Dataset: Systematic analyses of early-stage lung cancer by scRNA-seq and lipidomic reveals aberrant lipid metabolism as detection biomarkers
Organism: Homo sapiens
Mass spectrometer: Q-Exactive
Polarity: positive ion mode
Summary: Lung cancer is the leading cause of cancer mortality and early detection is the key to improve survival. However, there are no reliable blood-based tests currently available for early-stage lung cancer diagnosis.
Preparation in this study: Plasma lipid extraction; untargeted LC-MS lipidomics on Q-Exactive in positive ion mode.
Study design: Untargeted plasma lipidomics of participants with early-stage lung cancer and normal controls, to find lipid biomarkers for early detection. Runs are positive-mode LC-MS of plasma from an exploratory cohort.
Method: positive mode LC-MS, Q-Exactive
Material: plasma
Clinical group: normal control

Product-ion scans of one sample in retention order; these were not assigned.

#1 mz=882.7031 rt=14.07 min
184.074 100
86.097 19
824.655 18
125.000 8
825.656 5
88.113 4
185.077 3

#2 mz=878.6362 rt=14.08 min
184.074 100
86.097 27
810.657 15
809.652 15
185.077 12
626.585 11
125.000 11
627.591 11
146.982 10
751.579 4

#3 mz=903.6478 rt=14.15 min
184.074 100
835.668 56
652.603 45
86.097 38
146.982 19
836.673 19
653.605 14
776.595 13
125.000 12
185.078 7

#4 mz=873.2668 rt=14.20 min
184.074 100
86.097 20
185.077 11
125.000 7
91.928 6
814.676 6
815.671 5
146.982 5
91.934 5

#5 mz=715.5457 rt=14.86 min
647.560 100
648.563 30
90.977 20
88.113 9
59.061 5
71.952 5
95.086 4
81.071 4
282.279 4
369.352 4
